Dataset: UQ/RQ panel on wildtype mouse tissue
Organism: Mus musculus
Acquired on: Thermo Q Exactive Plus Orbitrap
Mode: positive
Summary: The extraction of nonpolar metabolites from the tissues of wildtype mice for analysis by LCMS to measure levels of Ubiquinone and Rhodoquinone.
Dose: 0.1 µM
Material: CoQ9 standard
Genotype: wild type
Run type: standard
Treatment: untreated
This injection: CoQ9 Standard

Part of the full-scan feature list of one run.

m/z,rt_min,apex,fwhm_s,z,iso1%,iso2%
736.5,4.25,4.8e4,14,-,-,-
641.4,4.27,4.9e4,3,-,-,-
962.6,4.28,8.8e4,5,1,68,25
719.5,4.29,1.6e5,10,1,47,-
661.5,4.29,1.5e5,12,1,38,-
691.0,4.29,1.3e5,10,1,24,-
604.0,4.29,5.8e4,4,-,-,-
663.5,4.31,3.8e5,11,-,-,-
749.1,4.31,1.3e5,9,-,-,-
631.5,4.31,8.4e4,3,-,-,-
686.4,4.31,5.1e4,12,-,-,-
644.5,4.31,4.6e4,7,1,45,20
778.1,4.32,1.1e5,8,-,-,-
749.6,4.32,7.8e4,9,-,-,-
669.4,4.32,4.5e4,67,-,-,-
720.0,4.34,1.3e5,10,-,-,-
695.4,4.34,7.1e4,2,-,-,-
712.5,4.34,5.2e4,2,-,-,-
740.5,4.34,5.1e4,2,-,-,-
679.4,4.36,2.0e5,3,-,-,-
680.5,4.36,1.6e5,22,-,-,-
748.6,4.36,1.5e5,9,-,-,-
777.6,4.36,1.3e5,8,1,52,-
806.6,4.36,1.0e5,7,1,59,-
696.5,4.36,9.1e4,2,1,44,-
724.5,4.36,8.1e4,2,1,43,-
776.2,4.37,8.3e5,3,1,75,-
778.2,4.37,5.0e5,3,1,52,25
807.1,4.37,8.9e4,7,1,28,11
836.1,4.38,7.1e4,6,-,-,-
835.6,4.38,6.9e4,7,1,65,-
704.5,4.39,5.8e4,2,-,-,-
864.6,4.39,4.9e4,9,-,-,-
865.2,4.39,4.6e4,6,-,-,-
704.6,4.41,3.5e5,2,1,48,12
659.5,4.43,5.1e4,4,-,-,-
647.4,4.45,5.9e4,2,-,-,-
612.6,4.46,4.7e4,7,-,-,-
660.5,4.48,1.3e5,2,1,50,-
850.3,4.50,6.6e5,2,1,82,-
853.3,4.50,2.6e5,2,1,51,22
712.5,4.52,5.7e4,2,1,71,-
607.4,4.54,2.1e5,2,1,41,11
624.4,4.54,1.0e5,3,1,10,16
652.4,4.54,7.6e4,3,1,55,22
603.5,4.54,6.8e4,15,-,-,-
631.5,4.56,1.4e5,3,1,40,17
659.5,4.56,8.4e4,2,-,-,-
607.4,4.56,7.5e4,2,-,-,-
792.6,4.57,8.5e4,3,1,59,-
612.6,4.58,7.1e4,9,1,45,-
614.6,4.58,5.6e4,28,-,-,-
618.3,4.59,1.8e5,2,1,34,-
620.3,4.59,8.8e4,2,-,-,-
647.5,4.60,1.9e5,3,1,48,-
604.5,4.60,5.0e4,7,1,44,-
763.6,4.60,4.7e4,3,-,-,-
610.6,4.61,6.9e4,6,1,46,-
662.6,4.61,5.1e4,3,-,-,-
960.8,4.61,4.5e4,4,1,95,-
663.5,4.62,5.9e5,15,-,-,-
662.6,4.63,4.4e4,3,-,-,-
663.4,4.64,1.3e6,2,1,49,-
618.6,4.65,6.4e4,5,1,52,-
916.7,4.65,5.9e4,6,-,-,-
720.6,4.65,5.5e4,6,1,45,-
778.7,4.66,4.4e4,4,1,49,-
663.5,4.67,1.3e7,2,1,13,17
680.5,4.67,5.7e6,2,1,47,-
685.4,4.67,1.4e6,2,-,-,-
702.4,4.67,3.4e5,2,-,-,-
623.4,4.67,3.0e5,3,1,43,21
924.3,4.67,1.9e5,3,1,89,-
752.5,4.67,1.5e5,7,-,-,-
833.6,4.67,9.5e4,6,1,54,-
663.1,4.67,9.1e4,5,-,-,-
644.6,4.67,4.5e4,5,-,-,-
895.7,4.68,1.2e5,32,-,-,-
724.5,4.68,9.7e4,4,1,33,-
908.7,4.68,6.0e4,20,-,-,-
696.5,4.68,5.9e4,3,1,42,24
872.7,4.68,5.9e4,4,1,45,23
676.6,4.68,5.1e4,6,1,37,-
664.2,4.69,9.0e4,3,1,17,-
920.7,4.69,7.3e4,21,-,-,-
663.5,4.70,4.3e7,2,1,0,11
681.5,4.70,6.5e6,4,1,24,4
708.5,4.70,5.8e6,4,1,49,12
736.5,4.70,2.7e6,5,1,51,13
608.4,4.70,5.4e5,2,1,24,3
792.6,4.70,4.1e5,5,1,56,19
762.6,4.70,4.0e5,5,1,56,-
663.7,4.70,3.2e5,2,1,5,-
806.4,4.70,2.0e5,4,-,-,-
797.4,4.70,1.8e5,4,1,69,13
975.8,4.70,1.7e5,5,1,79,26
722.5,4.70,1.5e5,7,1,60,-
773.6,4.70,1.3e5,3,-,-,-
692.4,4.70,1.2e5,3,1,19,25
774.6,4.70,1.1e5,5,1,49,-
691.9,4.70,1.1e5,3,1,53,-
706.5,4.70,9.8e4,5,1,55,-
766.4,4.70,9.5e4,4,1,22,23
906.7,4.70,9.4e4,7,-,-,-
796.4,4.70,8.9e4,4,1,20,-
663.8,4.70,8.0e4,3,1,19,-
647.4,4.70,7.4e4,5,-,-,-
648.4,4.70,7.4e4,4,-,-,-
680.5,4.71,1.4e7,3,1,0,12
685.4,4.71,4.8e6,4,1,47,12
701.4,4.71,3.6e6,3,1,47,19
607.4,4.71,1.4e6,3,1,36,10
726.5,4.71,9.1e5,4,1,52,14
732.9,4.71,5.0e5,3,1,54,13
733.4,4.71,4.1e5,3,1,11,6
807.4,4.71,3.5e5,4,1,67,20
663.7,4.71,3.0e5,3,1,5,-
732.5,4.71,2.3e5,5,-,-,-
836.6,4.71,2.1e5,5,1,66,25
753.4,4.71,1.6e5,3,1,66,-
754.0,4.71,1.4e5,3,1,35,-
753.0,4.71,1.3e5,3,-,-,-
734.4,4.71,1.2e5,3,1,21,-
907.7,4.71,1.1e5,13,-,-,-
892.7,4.71,9.7e4,10,-,-,-
799.4,4.71,9.4e4,4,1,46,19
691.4,4.71,9.2e4,3,-,-,-
934.7,4.71,7.4e4,10,-,-,-
767.4,4.71,6.3e4,4,1,35,-
915.7,4.71,5.2e4,74,-,-,-
721.5,4.71,4.6e4,7,-,-,-
814.6,4.71,4.5e4,6,1,60,-
785.5,4.71,4.5e4,3,-,-,-
663.5,4.72,4.3e7,4,1,0,11
664.5,4.72,2.0e7,3,1,25,5
663.2,4.72,2.7e5,4,1,48,5
750.5,4.73,7.1e5,4,1,49,-
731.5,4.73,2.4e5,7,-,-,-
936.7,4.73,6.4e4,15,-,-,-
832.5,4.73,5.8e4,5,-,-,-
861.6,4.73,5.3e4,7,1,47,-
938.7,4.73,4.7e4,137,-,-,-
612.6,4.74,6.9e4,9,-,-,-
834.6,4.74,4.9e4,4,1,69,-
897.7,4.75,7.2e4,42,-,-,-
614.6,4.75,6.3e4,8,-,-,-
610.6,4.76,8.1e4,2,-,-,-
632.6,4.76,7.2e4,6,1,44,14
690.6,4.77,6.1e4,6,-,-,-
701.4,4.79,5.2e5,4,1,39,25
612.6,4.79,6.4e4,3,-,-,-
701.4,4.85,3.6e5,2,-,-,-
612.6,4.86,6.3e4,5,1,40,-
704.6,4.86,5.5e4,5,1,59,25
646.6,4.87,8.3e4,6,1,46,-
701.4,4.89,3.8e5,2,-,-,-
638.7,4.92,6.3e4,8,1,47,-
751.4,4.93,3.7e5,2,-,-,-
685.4,4.93,2.9e5,6,1,12,4
610.6,4.93,2.3e5,9,1,44,28
602.6,4.93,7.7e4,5,-,-,-
610.2,4.93,5.2e4,2,-,-,-
998.3,4.94,2.2e5,3,1,76,-
607.5,4.94,4.3e4,5,1,37,-
660.6,4.95,7.5e4,5,1,45,-
647.5,4.97,7.8e6,2,1,45,7
610.6,4.97,2.5e5,4,1,42,-
709.5,4.97,2.0e5,8,1,27,5
683.4,4.97,1.0e5,4,1,39,-
682.4,4.97,8.7e4,3,-,-,-
620.4,4.97,6.6e4,71,1,47,-
647.5,4.98,8.4e6,3,1,42,6
648.5,4.98,3.8e6,3,1,14,4
610.2,4.98,2.5e6,2,-,-,-
611.2,4.98,1.9e6,2,1,31,13
752.4,4.98,6.7e5,7,1,43,12
716.4,4.98,1.5e5,3,-,-,-
716.9,4.98,1.4e5,3,1,56,15
717.4,4.98,1.2e5,3,1,18,12
647.7,4.98,5.0e4,2,-,-,-
615.2,4.98,5.0e4,2,-,-,-
750.4,4.99,1.3e6,7,1,4,-
711.4,4.99,6.9e4,6,1,47,-
710.4,4.99,6.0e4,7,-,-,-
610.2,5.00,4.5e6,4,1,0,-
612.2,5.00,1.9e6,4,1,41,13
752.4,5.00,7.4e5,6,1,38,11
751.4,5.00,6.4e5,6,-,-,-
631.1,5.00,6.0e5,3,1,58,-
701.4,5.00,5.9e5,8,1,49,19
633.1,5.00,3.0e5,3,1,44,22
709.4,5.00,1.4e5,6,1,39,-
895.7,5.00,1.3e5,6,-,-,-
701.4,5.03,6.2e5,3,1,46,-
895.7,5.03,1.3e5,4,-,-,-
868.7,5.03,4.9e4,275,-,-,-
603.5,5.04,3.3e5,17,1,44,17
681.5,5.04,1.1e5,22,1,13,-
612.6,5.04,9.0e4,5,-,-,-
616.6,5.04,8.3e4,4,1,38,16
